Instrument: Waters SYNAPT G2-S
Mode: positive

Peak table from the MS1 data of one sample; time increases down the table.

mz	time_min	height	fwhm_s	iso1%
767.111	2.05	1.1e2	2	-
159.059	2.05	2.7e2	2	-
768.107	2.05	2.3e2	2	-
195.120	2.05	1.1e2	3	-
806.068	2.06	1.2e2	3	-
410.024	2.07	2.1e2	4	-
214.950	2.07	8.3e1	4	-
126.022	2.07	2.6e2	12	-
171.147	2.07	1.5e2	3	-
128.955	2.08	2.1e2	3	-
121.040	2.08	1.1e2	11	-
240.988	2.08	3.1e2	8	-
99.979	2.08	1.8e2	3	-
143.021	2.08	1.3e2	3	-
171.152	2.09	2.5e2	3	-
198.977	2.09	1.9e2	2	-
338.965	2.09	1.9e2	2	-
84.996	2.09	1.9e2	2	-
157.042	2.10	4.4e2	8	-
195.121	2.10	1.3e2	11	-
197.127	2.11	2.4e2	5	-
140.002	2.12	4.1e2	3	-
136.930	2.12	3.8e2	1	-
150.113	2.12	3.4e2	4	-
775.114	2.12	1.1e2	5	-
768.123	2.13	4.3e2	6	-
403.537	2.13	2.9e2	7	-
508.011	2.13	1.5e2	5	-
102.969	2.13	1.7e2	5	-
240.987	2.14	4.0e2	7	-
199.181	2.14	1.5e2	4	-
183.114	2.17	3.8e2	3	-
101.009	2.17	2.9e2	3	-
507.999	2.17	1.6e2	9	-
384.566	2.18	3.6e2	5	-
158.011	2.18	1.5e2	3	-
161.097	2.18	1.2e2	5	-
158.996	2.18	1.1e2	5	-
143.018	2.18	1.7e2	5	-
767.114	2.18	1.7e2	7	-
99.978	2.19	1.2e2	12	-
100.972	2.19	1.2e2	5	-
194.120	2.20	3.6e2	2	-
429.038	2.20	1.3e2	7	-
380.116	2.21	8.3e1	5	-
214.954	2.24	4.3e2	3	-
180.976	2.24	8.7e1	4	-
170.130	2.25	1.8e2	3	-
182.192	2.25	8.7e1	3	-
403.541	2.25	9.1e1	6	-
768.105	2.26	2.0e2	4	-
79.055	2.26	6.4e1	5	-
183.112	2.27	2.4e2	7	-
183.115	2.28	3.5e2	3	-
101.008	2.28	2.0e2	9	-
159.059	2.28	1.6e2	4	-
171.149	2.29	2.7e2	11	-
142.035	2.29	2.0e2	13	-
83.999	2.29	1.8e2	8	-
102.968	2.29	1.6e2	5	-
768.117	2.30	3.6e2	6	-
179.107	2.30	8.7e1	3	-
508.004	2.31	9.8e1	6	-
241.990	2.33	1.0e2	5	-
767.119	2.34	1.2e2	4	-
157.043	2.35	2.9e2	5	-
175.054	2.35	1.2e2	6	-
152.914	2.35	1.2e2	6	-
99.981	2.35	1.1e2	6	-
150.114	2.38	4.2e2	4	-
172.944	2.38	2.0e2	8	-
195.121	2.41	1.5e2	2	-
210.113	2.41	7.9e1	5	-
154.932	2.42	9.8e1	9	-
281.100	2.42	6.9e1	3	-
112.923	2.43	1.3e2	9	-
236.899	2.43	8.1e1	2	-
126.022	2.43	2.7e2	10	-
170.096	2.43	2.0e2	5	-
508.001	2.43	2.0e2	4	-
338.967	2.44	1.7e2	3	-
199.182	2.44	1.2e2	10	-
163.039	2.45	5.8e1	5	-
180.105	2.45	1.2e2	5	-
261.130	2.46	6.6e1	5	-
122.060	2.47	1.1e2	15	-
171.148	2.47	9.7e1	3	-
372.944	2.47	7.5e1	4	-
171.150	2.48	2.9e2	5	-
180.978	2.48	1.4e2	3	-
198.978	2.49	2.0e2	2	-
136.929	2.49	1.5e2	6	-
768.121	2.50	4.2e2	4	-
84.996	2.50	2.4e2	3	-
170.131	2.51	2.0e2	2	-
130.934	2.51	1.2e2	11	-
143.019	2.52	2.0e2	9	-
450.017	2.54	1.0e2	6	-
126.078	2.54	9.3e1	11	-
768.124	2.55	3.8e2	4	-
136.932	2.55	2.5e2	7	-
250.118	2.55	9.0e1	5	-
155.118	2.55	4.8e1	4	-
768.114	2.58	2.8e2	6	-
99.979	2.59	2.1e2	4	-
199.181	2.59	2.0e2	4	-
142.035	2.59	1.8e2	4	-
158.013	2.59	2.9e2	2	-
508.001	2.59	1.2e2	6	-
125.026	2.60	2.4e2	4	-
101.009	2.61	2.5e2	4	-
175.054	2.61	1.4e2	7	-
338.972	2.61	9.2e1	5	-
157.044	2.63	3.4e2	5	-
140.094	2.63	1.4e2	5	-
198.979	2.65	1.5e2	3	-
769.128	2.67	1.1e2	8	-
214.954	2.68	4.4e2	4	-
322.988	2.68	1.2e2	3	-
240.988	2.69	3.8e2	2	28
158.996	2.70	1.1e2	3	-
105.034	2.71	7.1e1	4	-
150.112	2.72	3.9e2	4	-
128.955	2.72	2.2e2	3	-
143.035	2.73	7.0e1	3	-
219.055	2.74	1.9e2	3	-
384.567	2.74	2.8e2	8	-
132.101	2.74	1.5e2	2	-
429.041	2.75	1.3e2	6	-
165.052	2.75	1.2e2	7	-
136.077	2.75	6.8e1	5	-
759.222	2.75	5.2e1	6	-
99.980	2.78	2.6e2	6	-
156.968	2.78	1.3e2	10	-
322.990	2.78	1.0e2	6	-
84.001	2.79	1.8e2	3	-
198.976	2.79	1.8e2	10	-
122.059	2.79	1.5e2	6	-
157.044	2.80	3.6e2	6	-
102.010	2.80	8.7e1	6	-
261.123	2.80	6.3e1	3	-
126.022	2.81	3.9e2	2	-
111.092	2.81	2.7e2	6	-
385.063	2.81	1.8e2	4	-
132.104	2.81	8.6e1	5	-
338.967	2.82	1.9e2	12	-
403.539	2.83	1.0e2	13	-
183.113	2.84	2.8e2	4	-
161.096	2.84	2.2e2	5	-
197.131	2.84	2.0e2	6	-
83.999	2.85	1.2e2	8	-
128.954	2.85	1.6e2	9	-
163.038	2.85	1.5e2	6	-
149.024	2.86	3.8e2	2	-
172.943	2.87	2.6e2	6	-
254.945	2.87	2.1e2	2	-
199.182	2.87	1.6e2	4	-
159.058	2.87	8.9e1	5	-
158.998	2.88	1.5e2	4	-
767.110	2.88	8.2e1	8	-
142.035	2.89	2.9e2	3	-
171.150	2.89	2.8e2	3	-
152.057	2.89	1.6e2	12	-
150.113	2.90	3.8e2	8	-
126.102	2.91	1.5e2	3	-
161.096	2.91	1.1e2	3	-
358.963	2.91	7.6e1	5	-
183.114	2.92	3.1e2	8	-
101.009	2.92	3.0e2	3	-
125.026	2.92	2.8e2	4	-
159.008	2.92	8.9e1	6	-
130.933	2.93	2.3e2	3	-
156.077	2.93	7.7e1	5	-
132.101	2.93	6.2e1	5	-
296.957	2.95	8.9e1	7	-
257.965	2.95	8.9e1	8	-
157.043	2.96	3.1e2	7	-
240.986	2.99	3.4e2	4	-
187.128	2.99	1.6e2	9	-
122.060	2.99	1.6e2	10	-
143.019	3.00	2.0e2	10	-
116.988	3.00	1.1e2	6	-
385.066	3.01	2.0e2	5	-
170.096	3.02	1.6e2	4	-
126.022	3.03	3.5e2	3	-
159.114	3.03	5.5e1	7	-
175.055	3.03	1.1e2	8	-
261.128	3.04	1.3e2	12	-
132.102	3.05	1.5e2	5	-
101.010	3.05	1.3e2	5	-
186.890	3.05	9.7e1	7	-
197.132	3.06	1.6e2	5	-
104.992	3.06	1.2e2	6	-
214.957	3.07	2.5e2	5	-
200.973	3.08	2.0e2	4	-
428.029	3.10	2.7e2	5	-
102.967	3.10	2.6e2	3	-
768.124	3.11	3.1e2	11	-
126.078	3.11	1.8e2	4	-
170.128	3.11	1.4e2	8	-
181.110	3.12	7.2e1	8	-
384.565	3.13	3.1e2	11	-
163.040	3.13	2.0e2	4	-
157.977	3.14	8.8e1	4	-
187.127	3.15	1.5e2	8	-
200.975	3.15	1.3e2	7	-
84.996	3.16	1.8e2	9	-
338.966	3.17	2.3e2	8	-
161.096	3.17	2.0e2	7	-
226.976	3.17	8.5e1	4	-
158.998	3.20	1.3e2	8	-
105.034	3.21	1.4e2	5	-
125.024	3.21	1.3e2	4	-
241.989	3.22	2.1e2	2	-
121.042	3.22	8.7e1	6	-
111.092	3.23	3.4e2	5	-
136.076	3.23	8.8e1	7	-
158.013	3.24	1.8e2	8	-
177.127	3.24	1.8e2	5	-
143.019	3.24	1.6e2	5	-
158.995	3.24	9.7e1	6	-
84.001	3.25	2.4e2	3	-
202.181	3.25	7.4e1	7	-
170.131	3.26	2.2e2	4	-
99.979	3.26	1.8e2	3	-
136.933	3.26	1.4e2	4	-
130.933	3.27	1.6e2	5	-
109.076	3.28	6.3e1	6	-
384.565	3.29	3.7e2	4	-
128.954	3.30	3.0e2	3	-
242.948	3.31	1.5e2	5	-
133.064	3.31	1.5e2	3	-
403.537	3.31	1.4e2	4	-
136.931	3.32	3.2e2	4	-
198.978	3.32	2.6e2	4	-
84.996	3.32	2.0e2	4	-
170.098	3.33	1.3e2	3	-
129.102	3.33	9.8e1	4	-
197.128	3.34	1.7e2	16	-
236.896	3.35	9.1e1	5	-
145.097	3.35	6.7e1	5	-
101.009	3.37	3.0e2	4	-
183.113	3.37	2.6e2	7	-
83.999	3.38	1.9e2	9	-
175.053	3.38	1.4e2	13	-
134.941	3.38	9.3e1	5	-
220.971	3.42	7.0e1	6	-
149.025	3.43	2.6e2	12	-
170.129	3.43	2.5e2	2	-
130.935	3.43	1.1e2	6	-
172.944	3.44	2.3e2	6	-
161.097	3.44	1.6e2	9	-
242.952	3.44	1.2e2	7	-
261.127	3.44	1.1e2	6	-
281.095	3.45	1.1e2	3	-
181.109	3.45	1.0e2	3	-
116.986	3.45	6.5e1	4	-
159.058	3.46	1.1e2	6	-
156.967	3.47	1.7e2	4	-
130.933	3.47	1.0e2	4	-
182.191	3.49	1.3e2	4	-
125.027	3.50	2.2e2	6	-
149.022	3.50	1.6e2	6	-
113.951	3.50	1.2e2	5	-
126.078	3.50	9.6e1	5	-
143.019	3.51	2.6e2	3	-
183.113	3.52	3.3e2	4	-
126.022	3.52	2.6e2	11	-
199.181	3.52	1.5e2	13	-
338.968	3.52	1.8e2	9	-
254.945	3.52	6.6e1	4	-
157.044	3.53	3.4e2	4	-
281.101	3.53	1.2e2	4	-
104.994	3.53	8.3e1	10	-
152.057	3.54	1.7e2	4	-
170.097	3.55	2.0e2	9	-
122.060	3.55	2.0e2	8	-
296.959	3.55	1.8e2	11	-
508.007	3.55	1.4e2	10	-
112.923	3.56	1.3e2	6	-
158.996	3.56	1.2e2	6	-
134.943	3.56	9.9e1	6	-
187.126	3.57	1.2e2	6	-
132.103	3.58	1.8e2	10	-
111.092	3.61	3.6e2	10	-
241.990	3.61	9.4e1	7	-
403.536	3.62	2.8e2	6	-
102.969	3.64	2.2e2	7	-
125.028	3.65	3.1e2	3	-
243.077	3.65	1.6e2	7	-
155.976	3.66	6.1e1	6	-
445.555	3.67	2.2e2	3	-
853.143	3.68	1.1e2	4	-
159.009	3.69	1.3e2	3	-
341.095	3.70	2.4e2	10	-
158.997	3.70	2.0e2	3	-
769.118	3.70	1.3e2	14	-
214.954	3.73	3.8e2	16	-
99.979	3.73	2.3e2	5	-
197.129	3.74	2.6e2	27	-
187.127	3.74	1.6e2	11	-
125.028	3.75	2.7e2	4	-
446.049	3.75	2.4e2	4	-
243.077	3.75	2.1e2	5	-
200.973	3.75	1.9e2	3	-
852.136	3.75	2.9e2	6	-
158.012	3.75	2.1e2	12	-
417.569	3.75	1.0e2	4	-
768.129	3.76	4.1e2	7	-
183.114	3.77	3.1e2	10	-
257.968	3.77	1.7e2	6	-
180.977	3.77	9.3e1	6	-
157.044	3.78	2.7e2	8	-
172.943	3.78	2.3e2	17	-
122.060	3.78	7.8e1	4	-
448.550	3.79	1.3e2	8	-
198.978	3.82	1.8e2	6	-
128.954	3.82	1.6e2	12	-
157.974	3.83	1.5e2	6	-
261.126	3.84	4.2e2	7	-
853.139	3.84	1.5e2	9	-
165.051	3.85	1.3e2	5	-
445.550	3.87	3.9e2	9	-
345.148	3.87	3.1e2	13	-
136.931	3.87	2.3e2	13	-
101.009	3.87	1.8e2	9	-
137.069	3.87	1.3e2	5	-
113.951	3.88	1.1e2	4	-
385.064	3.89	4.0e2	7	-
403.537	3.89	2.7e2	5	-
175.053	3.89	1.2e2	4	-
226.971	3.90	1.3e2	7	-
854.136	3.91	1.1e2	10	-
240.985	3.92	2.6e2	5	-
429.036	3.92	1.8e2	6	-
446.056	3.92	1.3e2	3	-
427.081	3.93	4.3e2	6	-
125.026	3.93	4.2e2	2	-
385.069	3.93	4.0e2	4	-
183.113	3.94	2.9e2	33	-
730.103	3.94	2.5e2	5	-
84.995	3.94	1.8e2	3	-
437.568	3.94	1.0e2	4	-
446.049	3.95	2.7e2	3	-
457.534	3.95	1.5e2	4	-
187.126	3.95	1.4e2	5	-
198.976	3.95	6.0e1	7	-
759.234	3.97	1.4e2	8	-
126.021	3.98	1.8e2	6	-
150.111	3.99	2.5e2	6	-
122.060	3.99	1.3e2	7	-
175.055	3.99	1.3e2	8	-
385.565	4.00	1.4e2	5	-
83.999	4.00	1.2e2	5	-
172.943	4.03	2.0e2	14	-
177.128	4.03	1.3e2	8	-
470.534	4.03	1.1e2	9	-
142.035	4.04	2.6e2	5	-
170.129	4.04	2.6e2	15	-
346.151	4.04	2.3e2	7	-
338.964	4.07	2.5e2	7	-
158.012	4.07	1.8e2	6	-
128.953	4.07	1.6e2	8	-
129.103	4.10	1.3e2	8	-
365.105	4.12	3.1e2	29	-
808.568	4.14	2.9e2	10	-
787.077	4.14	2.8e2	6	-
163.039	4.14	1.6e2	11	-
1026.223	4.17	3.5e2	17	-
800.083	4.17	2.7e2	8	-
816.048	4.20	3.4e2	6	69
142.035	4.25	1.1e2	10	-
912.060	4.28	3.1e2	25	-
513.616	4.28	2.8e2	23	-
449.543	4.28	2.1e2	10	-
934.049	4.31	3.7e2	13	-
422.512	4.31	2.4e2	13	-
810.132	4.31	2.3e2	11	-
872.103	4.35	3.8e2	15	-
327.138	4.35	3.4e2	8	-
342.092	4.35	3.3e2	8	-
432.007	4.35	2.7e2	13	-
619.112	4.35	2.2e2	9	-
890.594	4.38	4.0e2	13	120
280.099	4.38	3.8e2	18	-
354.531	4.38	3.5e2	6	-
233.096	4.38	3.5e2	9	-
149.023	4.38	3.2e2	13	-
904.081	4.38	3.0e2	15	-
187.145	4.38	2.8e2	23	-
523.092	4.38	1.6e2	8	-
912.079	4.41	4.4e2	17	-
99.979	4.41	3.1e2	31	-
901.090	4.41	2.0e2	16	-
394.006	4.50	1.6e2	11	-
467.532	4.53	2.5e2	11	83
240.987	4.56	3.5e2	14	-
111.092	4.57	3.6e2	32	-
789.598	4.57	1.2e2	10	-
348.070	4.59	2.4e2	7	-
